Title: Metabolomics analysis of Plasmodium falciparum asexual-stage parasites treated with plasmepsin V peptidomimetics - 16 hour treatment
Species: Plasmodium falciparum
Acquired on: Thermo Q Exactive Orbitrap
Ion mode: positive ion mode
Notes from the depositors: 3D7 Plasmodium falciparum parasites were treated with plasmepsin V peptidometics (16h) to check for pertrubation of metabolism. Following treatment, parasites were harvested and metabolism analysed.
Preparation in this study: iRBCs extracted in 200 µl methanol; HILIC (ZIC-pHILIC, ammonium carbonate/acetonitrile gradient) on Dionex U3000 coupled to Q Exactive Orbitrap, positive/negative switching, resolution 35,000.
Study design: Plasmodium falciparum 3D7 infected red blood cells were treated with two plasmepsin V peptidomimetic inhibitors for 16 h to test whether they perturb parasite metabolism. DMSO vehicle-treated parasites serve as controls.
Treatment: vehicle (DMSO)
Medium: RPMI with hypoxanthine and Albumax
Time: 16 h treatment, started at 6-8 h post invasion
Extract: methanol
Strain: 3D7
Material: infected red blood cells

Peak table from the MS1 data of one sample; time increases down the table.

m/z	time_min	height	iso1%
940.776	0.12	3.3e4	-
791.791	0.23	3.6e4	-
655.831	0.23	3.4e4	-
199.169	0.24	5.0e4	-
801.312	0.24	4.9e4	-
823.794	0.24	3.3e4	-
1053.760	0.28	3.4e4	-
343.305	0.32	5.5e4	-
696.817	0.32	5.3e4	-
342.245	0.32	3.3e4	-
717.329	0.37	4.1e4	-
602.349	0.42	3.5e4	-
1262.710	0.44	4.7e4	-
227.152	0.44	4.2e4	-
1125.745	0.44	3.6e4	-
885.795	0.48	5.2e4	-
128.967	0.50	3.7e4	-
1011.765	0.52	3.5e4	-
128.969	0.53	6.1e4	-
760.791	0.53	5.5e4	-
340.327	0.53	5.2e4	-
340.203	0.53	4.1e4	-
128.935	0.53	3.9e4	-
227.212	0.53	3.7e4	-
453.448	0.53	3.5e4	-
499.828	0.55	4.3e4	-
128.963	0.56	5.2e4	-
948.770	0.56	4.4e4	-
464.835	0.56	4.2e4	62
352.754	0.58	5.3e4	-
159.117	0.58	3.4e4	-
1167.734	0.58	3.4e4	-
495.883	0.60	4.2e4	-
163.075	0.61	3.5e4	-
251.164	0.63	6.4e4	-
675.338	0.63	3.7e4	-
124.087	0.63	3.4e4	-
130.966	0.64	5.7e4	-
1158.720	0.64	5.5e4	-
128.962	0.66	5.6e4	-
227.199	0.66	4.9e4	-
128.938	0.69	4.8e4	-
340.192	0.69	4.2e4	-
340.225	0.71	6.1e4	-
539.848	0.71	4.8e4	-
317.172	0.71	4.4e4	-
832.813	0.71	4.0e4	-
340.339	0.71	3.8e4	-
227.152	0.71	3.7e4	-
227.139	0.71	3.5e4	-
1095.247	0.72	3.8e4	-
959.755	0.72	3.4e4	-
958.284	0.74	3.4e4	-
633.347	0.75	3.6e4	-
780.799	0.77	4.7e4	-
128.943	0.79	5.3e4	-
723.473	0.80	3.8e4	-
833.784	0.84	3.7e4	-
948.766	0.87	5.2e4	-
1200.714	0.87	3.9e4	-
749.799	0.87	3.5e4	-
927.285	0.90	5.6e4	-
1011.267	0.91	4.7e4	-
128.971	0.91	4.2e4	-
453.277	0.93	5.3e4	-
227.152	0.93	3.5e4	-
498.401	0.93	3.5e4	-
218.110	0.95	4.6e4	-
199.169	0.95	4.1e4	-
717.330	0.96	4.6e4	-
382.875	0.96	3.6e4	-
128.963	0.98	5.4e4	-
317.172	0.98	3.7e4	-
927.780	0.99	3.8e4	-
864.783	1.01	5.3e4	-
698.787	1.04	4.8e4	-
495.882	1.06	5.1e4	-
226.180	1.06	3.3e4	-
284.222	1.07	6.3e4	-
1116.733	1.07	4.3e4	-
128.962	1.09	5.8e4	-
413.289	1.09	4.8e4	-
1273.702	1.09	3.9e4	-
1190.224	1.09	3.6e4	-
340.203	1.09	3.4e4	-
340.328	1.11	4.2e4	-
958.283	1.11	3.9e4	-
227.213	1.11	3.3e4	-
128.970	1.12	5.2e4	-
177.091	1.12	5.1e4	-
917.764	1.12	3.5e4	-
801.310	1.14	4.6e4	-
256.059	1.17	4.0e4	-
128.940	1.17	3.8e4	-
342.245	1.17	3.4e4	-
612.835	1.19	6.9e4	-
1041.766	1.19	6.3e4	-
475.873	1.19	4.9e4	-
928.756	1.19	4.6e4	-
340.178	1.19	4.4e4	-
